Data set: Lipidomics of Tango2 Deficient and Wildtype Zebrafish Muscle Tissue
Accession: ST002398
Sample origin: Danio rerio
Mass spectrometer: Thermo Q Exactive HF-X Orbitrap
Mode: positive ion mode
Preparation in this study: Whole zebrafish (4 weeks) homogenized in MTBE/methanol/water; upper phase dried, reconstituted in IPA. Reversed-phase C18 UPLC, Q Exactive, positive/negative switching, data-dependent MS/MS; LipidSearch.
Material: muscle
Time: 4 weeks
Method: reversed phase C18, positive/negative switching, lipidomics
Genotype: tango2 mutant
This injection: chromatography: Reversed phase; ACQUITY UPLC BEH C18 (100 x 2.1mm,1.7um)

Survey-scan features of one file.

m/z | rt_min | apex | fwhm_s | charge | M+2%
747.535 | 5.83 | 2.6e6 | 7 | 2 | -
858.365 | 5.83 | 7.9e5 | 10 | 1 | -
727.434 | 5.83 | 6.1e5 | 10 | - | -
1477.037 | 5.83 | 5.9e5 | 6 | - | -
515.329 | 5.83 | 5.0e5 | 13 | - | -
711.440 | 5.86 | 9.0e5 | 19 | 1 | -
870.564 | 5.86 | 6.8e5 | 12 | 1 | -
972.595 | 5.86 | 5.9e5 | 6 | - | -
751.574 | 5.86 | 5.7e5 | 19 | 2 | -
695.442 | 5.86 | 4.6e5 | 17 | - | -
898.597 | 5.88 | 7.8e6 | 10 | 1 | 17
725.522 | 5.88 | 2.8e6 | 9 | 2 | -
568.479 | 5.88 | 7.3e5 | 16 | - | -
1433.011 | 5.88 | 7.0e5 | 7 | 1 | -
997.394 | 5.91 | 1.7e6 | 9 | 1 | -
1013.368 | 5.91 | 1.5e6 | 9 | 1 | -
1034.464 | 5.91 | 1.3e6 | 10 | 1 | -
447.382 | 5.91 | 1.3e6 | 14 | 1 | -
1033.466 | 5.91 | 9.5e5 | 9 | - | -
1019.450 | 5.91 | 8.7e5 | 7 | 1 | -
703.508 | 5.93 | 3.5e6 | 9 | 2 | -
1388.986 | 5.93 | 1.0e6 | 9 | 1 | -
693.456 | 5.93 | 8.2e5 | 30 | 1 | -
447.420 | 5.93 | 8.0e5 | 23 | - | -
664.421 | 5.93 | 7.8e5 | 32 | 1 | -
976.579 | 5.93 | 5.6e5 | 18 | - | -
577.520 | 5.93 | 5.5e5 | 24 | - | -
881.369 | 5.93 | 5.4e5 | 7 | 1 | -
581.243 | 5.93 | 5.3e5 | 17 | - | -
431.408 | 5.93 | 5.1e5 | 13 | - | -
523.362 | 5.93 | 4.7e5 | 14 | - | -
703.629 | 5.95 | 1.9e6 | 112 | 1 | -
633.372 | 5.95 | 1.4e6 | 14 | 1 | -
638.310 | 5.95 | 1.4e6 | 16 | 1 | -
439.319 | 5.98 | 1.5e6 | 12 | 1 | 22
1344.958 | 5.98 | 1.5e6 | 9 | 1 | -
399.326 | 5.98 | 1.4e6 | 13 | 1 | -
365.278 | 5.98 | 8.8e5 | 16 | - | -
874.595 | 5.98 | 8.5e5 | 22 | - | -
679.441 | 5.98 | 5.1e5 | 13 | - | -
